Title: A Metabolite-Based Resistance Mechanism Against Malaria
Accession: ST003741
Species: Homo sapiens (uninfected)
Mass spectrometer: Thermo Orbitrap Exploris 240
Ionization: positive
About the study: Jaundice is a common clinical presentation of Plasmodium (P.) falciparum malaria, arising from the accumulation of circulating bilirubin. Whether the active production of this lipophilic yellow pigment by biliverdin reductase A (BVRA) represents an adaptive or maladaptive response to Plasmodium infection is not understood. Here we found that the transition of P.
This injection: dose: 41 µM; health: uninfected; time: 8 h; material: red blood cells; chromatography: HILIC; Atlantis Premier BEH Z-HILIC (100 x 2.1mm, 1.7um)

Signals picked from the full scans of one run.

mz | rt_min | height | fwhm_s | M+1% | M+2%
759.4016 | 13.79 | 1.4e5 | 5 | - | -
721.2865 | 13.79 | 1.4e5 | 9 | - | -
896.4679 | 13.79 | 1.1e5 | 9 | - | -
842.2775 | 13.79 | 1.1e5 | 15 | - | -
842.2212 | 13.80 | 9.0e4 | 12 | - | -
891.5274 | 13.80 | 8.2e4 | 21 | - | -
894.1134 | 13.80 | 6.9e4 | 5 | - | -
891.8800 | 13.82 | 9.7e4 | 10 | - | -
891.4122 | 13.82 | 6.9e4 | 16 | - | -
842.4989 | 13.88 | 8.4e4 | 23 | - | -
893.0564 | 13.88 | 8.2e4 | 7 | 67 | -
892.4112 | 13.90 | 7.6e4 | 14 | - | -
721.3823 | 13.91 | 1.2e5 | 8 | - | -
347.1666 | 13.91 | 7.6e4 | 6 | - | -
844.9413 | 13.91 | 7.5e4 | 11 | - | -
794.8928 | 13.93 | 1.0e5 | 9 | - | -
779.4260 | 13.93 | 7.6e4 | 7 | - | -
838.0522 | 13.94 | 1.2e5 | 6 | - | -
505.1525 | 13.96 | 8.7e4 | 7 | - | -
335.1920 | 13.97 | 1.5e5 | 7 | - | -
842.3878 | 13.97 | 9.6e4 | 10 | - | -
888.1746 | 13.99 | 8.5e4 | 8 | - | -
798.4747 | 13.99 | 7.8e4 | 9 | - | -
194.1172 | 14.00 | 3.0e5 | 83 | - | -
840.5555 | 14.00 | 1.2e5 | 6 | - | -
890.1136 | 14.00 | 8.4e4 | 8 | - | -
794.7352 | 14.00 | 7.9e4 | 18 | - | -
890.0583 | 14.00 | 7.2e4 | 14 | - | -
840.6662 | 14.02 | 1.4e5 | 13 | - | -
721.4781 | 14.02 | 9.7e4 | 13 | - | -
796.4744 | 14.02 | 7.5e4 | 8 | - | -
799.4751 | 14.04 | 1.9e5 | 6 | - | -
892.9973 | 14.04 | 9.6e4 | 9 | - | -
843.3868 | 14.04 | 7.8e4 | 19 | - | -
805.4740 | 14.05 | 8.5e4 | 11 | - | -
841.9459 | 14.07 | 8.2e4 | 6 | - | -
794.7877 | 14.08 | 9.6e4 | 11 | - | -
893.6454 | 14.08 | 9.1e4 | 6 | - | -
840.1660 | 14.08 | 8.8e4 | 26 | - | -
799.9977 | 14.08 | 8.7e4 | 15 | - | -
796.2627 | 14.10 | 1.8e5 | 7 | - | -
839.6083 | 14.10 | 1.6e5 | 8 | - | -
797.9467 | 14.10 | 1.5e5 | 5 | - | -
799.6844 | 14.10 | 1.5e5 | 4 | - | -
845.9410 | 14.10 | 1.3e5 | 7 | - | -
840.8318 | 14.10 | 1.1e5 | 10 | - | -
799.8395 | 14.10 | 1.1e5 | 7 | - | -
837.9420 | 14.10 | 1.0e5 | 11 | 149 | -
779.5173 | 14.10 | 1.0e5 | 24 | - | -
794.6839 | 14.10 | 1.0e5 | 8 | - | -
888.9402 | 14.10 | 9.0e4 | 14 | - | -
795.3136 | 14.10 | 8.6e4 | 7 | - | -
798.6313 | 14.10 | 8.2e4 | 9 | - | -
802.4201 | 14.10 | 8.1e4 | 10 | - | -
374.3007 | 14.10 | 7.9e4 | 40 | - | -
838.4420 | 14.10 | 7.6e4 | 8 | - | -
798.3151 | 14.11 | 1.1e5 | 12 | - | -
800.0496 | 14.11 | 7.4e4 | 11 | - | -
837.2195 | 14.11 | 6.8e4 | 10 | - | -
797.9995 | 14.13 | 1.3e5 | 6 | - | -
799.6339 | 14.13 | 7.7e4 | 8 | - | -
798.0518 | 14.13 | 7.2e4 | 8 | - | -
844.1623 | 14.14 | 1.1e5 | 6 | - | -
844.8303 | 14.14 | 9.0e4 | 10 | - | -
858.3364 | 14.14 | 8.7e4 | 9 | - | -
799.9443 | 14.14 | 7.8e4 | 18 | - | -
896.8777 | 14.14 | 7.5e4 | 13 | - | -
184.0729 | 14.16 | 1.9e5 | 67 | - | -
608.0878 | 14.16 | 1.3e5 | 8 | - | -
779.6083 | 14.16 | 8.4e4 | 13 | - | -
805.6355 | 14.16 | 8.0e4 | 11 | - | -
887.2317 | 14.17 | 1.0e5 | 15 | - | -
799.8917 | 14.17 | 1.0e5 | 11 | - | -
836.3886 | 14.17 | 9.5e4 | 6 | - | -
795.3670 | 14.17 | 8.5e4 | 7 | - | -
838.5535 | 14.17 | 8.5e4 | 12 | - | -
319.1606 | 14.19 | 2.0e5 | 7 | - | -
839.4970 | 14.19 | 1.2e5 | 6 | - | -
721.4304 | 14.21 | 1.6e5 | 9 | - | -
802.3129 | 14.21 | 8.9e4 | 6 | - | -
779.7905 | 14.21 | 7.2e4 | 8 | - | -
795.4732 | 14.21 | 7.0e4 | 11 | - | -
889.9979 | 14.22 | 1.4e5 | 6 | - | -
850.6140 | 14.22 | 8.3e4 | 6 | - | -
800.2609 | 14.22 | 8.3e4 | 13 | - | -
846.6089 | 14.22 | 8.0e4 | 9 | 119 | -
899.4665 | 14.22 | 6.9e4 | 8 | - | -
850.2243 | 14.24 | 1.1e5 | 7 | - | -
892.2939 | 14.24 | 8.8e4 | 7 | - | -
892.7623 | 14.24 | 7.4e4 | 8 | - | -
805.5289 | 14.24 | 7.2e4 | 16 | - | -
759.2007 | 14.25 | 1.7e5 | 8 | - | -
891.7046 | 14.25 | 1.6e5 | 10 | - | -
886.4087 | 14.25 | 9.8e4 | 6 | - | -
758.1506 | 14.25 | 9.1e4 | 4 | - | -
839.1092 | 14.25 | 7.5e4 | 14 | 128 | -
798.6839 | 14.25 | 7.3e4 | 7 | - | -
844.1635 | 14.25 | 7.3e4 | 7 | - | -
887.4088 | 14.27 | 1.6e5 | 17 | 71 | -
757.9497 | 14.27 | 7.6e4 | 8 | - | -
